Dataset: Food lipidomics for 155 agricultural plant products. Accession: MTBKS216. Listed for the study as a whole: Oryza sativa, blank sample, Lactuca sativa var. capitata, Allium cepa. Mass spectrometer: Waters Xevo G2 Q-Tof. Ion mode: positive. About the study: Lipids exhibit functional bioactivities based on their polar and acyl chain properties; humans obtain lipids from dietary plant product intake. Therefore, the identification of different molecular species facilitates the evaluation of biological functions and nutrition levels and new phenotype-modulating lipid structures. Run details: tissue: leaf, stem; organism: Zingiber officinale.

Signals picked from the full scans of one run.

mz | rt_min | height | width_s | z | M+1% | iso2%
1061.906 | 9.74 | 9.9e2 | 4 | 1 | 105 | -
188.958 | 9.74 | 8.3e2 | 10 | - | - | -
1090.900 | 9.74 | 5.0e2 | 2 | - | - | -
880.833 | 9.74 | 5.6e2 | 4 | - | - | -
714.522 | 9.74 | 4.8e2 | 2 | - | - | -
129.104 | 9.74 | 4.4e2 | 2 | - | - | -
1039.005 | 9.74 | 4.1e2 | 2 | - | - | -
139.122 | 9.74 | 3.6e2 | 2 | - | - | -
149.024 | 9.75 | 8.2e2 | 10 | - | - | -
1063.930 | 9.75 | 6.9e2 | 4 | - | - | -
151.125 | 9.75 | 4.5e2 | 5 | - | - | -
338.342 | 9.75 | 4.7e2 | 2 | - | - | -
129.100 | 9.75 | 3.5e2 | 2 | - | - | -
906.837 | 9.76 | 5.4e2 | 3 | - | - | -
1111.751 | 9.76 | 3.2e2 | 3 | - | - | -
147.930 | 9.77 | 6.0e2 | 3 | - | - | -
688.480 | 9.77 | 4.0e2 | 2 | - | - | -
1049.893 | 9.77 | 3.4e2 | 3 | - | - | -
691.508 | 9.77 | 3.3e2 | 3 | - | - | -
170.128 | 9.77 | 1.1e3 | 13 | - | - | -
982.862 | 9.77 | 4.3e2 | 3 | - | - | -
695.464 | 9.77 | 3.2e2 | 3 | - | - | -
149.930 | 9.78 | 8.9e2 | 18 | - | - | -
906.850 | 9.78 | 8.5e2 | 2 | 1 | 46 | -
690.504 | 9.78 | 6.5e2 | 2 | - | - | -
1063.908 | 9.78 | 4.2e2 | 1 | - | - | -
392.273 | 9.79 | 4.6e2 | 2 | - | - | -
170.154 | 9.79 | 3.6e2 | 2 | - | - | -
983.917 | 9.79 | 3.4e2 | 2 | 1 | 45 | -
758.566 | 9.79 | 5.7e2 | 4 | - | - | -
872.583 | 9.79 | 5.1e2 | 2 | - | - | -
207.152 | 9.79 | 4.4e2 | 2 | - | - | -
906.875 | 9.80 | 3.4e2 | 2 | - | - | -
125.109 | 9.80 | 3.3e2 | 1 | - | - | -
575.508 | 9.80 | 3.8e2 | 3 | - | - | -
167.030 | 9.81 | 3.5e2 | 1 | - | - | -
757.768 | 9.81 | 3.1e2 | 3 | - | - | -
142.121 | 9.81 | 5.3e2 | 1 | - | - | -
893.524 | 9.82 | 3.1e2 | 2 | - | - | -
171.148 | 9.84 | 5.0e2 | 6 | - | - | -
